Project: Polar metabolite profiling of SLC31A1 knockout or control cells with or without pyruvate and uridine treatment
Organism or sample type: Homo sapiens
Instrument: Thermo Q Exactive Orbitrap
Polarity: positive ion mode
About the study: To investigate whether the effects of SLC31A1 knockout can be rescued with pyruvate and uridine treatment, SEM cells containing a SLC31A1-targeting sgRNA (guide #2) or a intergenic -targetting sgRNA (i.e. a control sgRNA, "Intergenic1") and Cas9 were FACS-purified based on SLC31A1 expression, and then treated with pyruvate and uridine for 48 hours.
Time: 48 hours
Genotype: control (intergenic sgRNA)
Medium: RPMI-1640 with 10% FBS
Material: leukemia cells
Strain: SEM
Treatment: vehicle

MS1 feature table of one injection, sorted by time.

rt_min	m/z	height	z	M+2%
9.84	752.064	1.1e5	-	-
9.84	97.027	1.0e5	-	-
9.84	436.107	8.8e4	-	-
9.84	331.065	8.5e4	-	-
9.84	213.160	6.3e4	-	-
9.84	362.107	6.3e4	-	-
9.84	407.117	6.3e4	-	-
9.84	161.165	5.9e4	-	-
9.86	166.078	3.2e5	-	-
9.86	212.056	2.9e5	-	-
9.86	877.039	2.6e5	1	-
9.86	166.077	2.5e5	-	-
9.86	97.028	1.9e5	-	-
9.86	660.041	1.5e5	-	-
9.86	338.119	1.3e5	-	-
9.86	380.117	1.3e5	-	-
9.86	166.127	1.1e5	-	-
9.86	253.104	1.1e5	-	-
9.86	235.056	1.0e5	-	-
9.86	414.123	1.0e5	-	-
9.86	166.081	8.5e4	-	-
9.86	202.071	6.7e4	-	-
9.86	166.086	5.3e4	-	-
9.86	384.093	5.2e4	-	-
9.86	209.077	5.0e4	-	-
9.88	112.039	2.1e5	-	-
9.88	205.082	1.8e5	-	-
9.88	428.005	1.7e5	-	-
9.88	184.045	1.5e5	-	-
9.88	347.024	9.1e4	-	-
9.88	315.058	8.4e4	-	-
9.88	74.023	8.2e4	-	-
9.88	194.045	8.0e4	-	-
9.88	488.002	6.0e4	-	-
9.88	178.071	5.9e4	-	-
9.88	107.008	5.6e4	-	-
9.88	132.102	5.6e4	-	-
9.88	137.059	5.3e4	-	-
9.88	512.160	5.2e4	-	-
9.88	256.030	5.1e4	-	-
9.88	179.064	5.1e4	-	-
9.91	472.129	3.2e5	-	-
9.91	347.096	2.3e5	-	-
9.91	296.063	1.6e5	-	-
9.91	276.118	1.3e5	-	-
9.91	214.071	1.2e5	-	-
9.91	465.991	1.2e5	-	-
9.91	212.043	1.2e5	-	-
9.91	134.118	9.6e4	-	-
9.91	85.028	8.3e4	-	-
9.91	230.140	8.3e4	-	-
9.91	253.067	7.0e4	-	-
9.91	196.060	6.7e4	-	-
9.93	630.066	2.8e5	1	-
9.93	405.008	1.8e5	-	-
9.93	410.128	1.8e5	-	-
9.93	167.068	1.7e5	-	-
9.93	72.044	1.3e5	-	-
9.93	277.150	1.2e5	-	-
9.93	422.035	1.1e5	-	-
9.93	451.119	1.1e5	-	-
9.93	602.155	1.0e5	-	-
9.93	490.140	1.0e5	-	-
9.93	352.123	1.0e5	-	-
9.93	126.055	8.3e4	-	-
9.93	197.045	8.3e4	-	-
9.93	193.054	6.6e4	-	-
9.93	446.093	6.5e4	-	-
9.93	556.148	6.3e4	-	-
9.93	773.145	6.1e4	-	-
9.93	229.082	5.6e4	-	-
9.93	430.118	5.5e4	-	-
9.96	233.065	3.6e5	-	-
9.96	215.055	2.7e5	-	-
9.96	238.092	8.6e4	-	-
9.96	324.058	8.3e4	-	-
9.96	323.107	8.2e4	-	-
9.96	791.148	7.5e4	-	-
9.96	159.186	7.3e4	-	-
9.96	188.092	6.4e4	-	-
9.98	322.076	3.8e5	-	-
9.98	277.102	2.6e5	-	-
9.98	295.113	2.4e5	-	-
9.98	251.087	1.7e5	-	-
9.98	392.118	1.7e5	-	-
9.98	247.092	1.3e5	-	-
9.98	164.103	1.2e5	-	-
9.98	242.066	1.0e5	-	-
9.98	280.136	8.5e4	-	-
9.98	260.053	7.1e4	-	-
9.98	255.064	7.0e4	-	-
9.98	203.103	6.6e4	-	-
9.98	258.080	5.8e4	-	-
9.98	170.045	5.1e4	-	-
9.98	172.116	4.8e4	-	-
10.01	325.075	2.9e5	-	-
10.01	615.149	1.9e5	-	-
10.01	757.081	1.9e5	1	-
10.01	265.103	1.1e5	-	-
10.01	351.091	7.7e4	-	-
